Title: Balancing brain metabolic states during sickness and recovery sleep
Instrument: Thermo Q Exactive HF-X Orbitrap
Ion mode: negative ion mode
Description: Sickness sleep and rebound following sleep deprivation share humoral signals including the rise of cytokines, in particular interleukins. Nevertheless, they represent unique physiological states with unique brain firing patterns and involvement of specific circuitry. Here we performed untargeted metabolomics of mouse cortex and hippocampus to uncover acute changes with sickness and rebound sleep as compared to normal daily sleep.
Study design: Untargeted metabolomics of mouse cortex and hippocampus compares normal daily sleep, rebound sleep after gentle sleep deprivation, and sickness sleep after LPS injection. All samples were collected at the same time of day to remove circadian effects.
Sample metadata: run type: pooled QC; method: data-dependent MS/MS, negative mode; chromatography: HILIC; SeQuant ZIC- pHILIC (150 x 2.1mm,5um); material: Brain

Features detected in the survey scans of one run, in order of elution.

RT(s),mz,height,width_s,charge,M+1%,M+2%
328,166.9935,1.4e6,13,-,-,-
328,83.0250,8.3e5,3,-,-,-
328,109.0405,7.4e5,3,-,-,-
329,117.9285,5.1e6,7,-,-,-
330,91.0220,6.7e6,3,-,-,-
330,93.0345,5.3e6,21,-,-,-
330,121.0293,4.9e6,16,-,-,-
330,219.1752,4.0e6,51,-,-,-
330,89.0243,2.8e6,5,-,-,-
330,174.0406,2.4e6,10,-,-,-
330,194.9056,2.4e6,4,-,-,-
330,187.0722,1.8e6,30,1,9,-
330,84.0090,1.4e6,9,-,-,-
330,316.7787,1.1e6,68,1,35,10
330,75.0086,9.9e5,23,-,-,-
333,89.0243,4.3e6,19,-,-,-
333,135.0661,1.2e6,14,1,4,-
334,129.0192,4.6e6,20,-,-,-
334,191.0196,3.1e6,8,-,-,-
334,288.9292,1.8e6,108,-,-,-
334,106.0409,1.8e6,4,-,-,-
335,294.8308,2.8e6,59,-,-,-
336,115.0763,5.9e6,7,-,-,-
338,91.0220,6.4e6,7,-,-,-
338,84.0090,1.6e6,8,-,-,-
338,166.9935,1.6e6,11,-,-,-
338,78.9589,5.9e5,34,-,-,-
339,76.9700,7.2e5,23,-,-,-
342,93.0012,9.7e5,4,-,-,-
343,84.0090,1.5e6,4,-,-,-
343,295.8308,7.3e5,55,-,-,-
344,91.0220,6.6e6,4,-,-,-
344,101.0606,5.1e6,4,1,7,-
344,219.1752,3.8e6,7,-,-,-
344,78.9188,7.1e5,5,-,-,-
345,115.0763,6.2e6,10,-,-,-
345,128.0352,4.3e6,3,-,-,-
346,129.0919,3.1e6,44,-,-,-
347,101.0606,5.1e6,8,-,-,-
347,96.9695,2.0e6,14,-,-,-
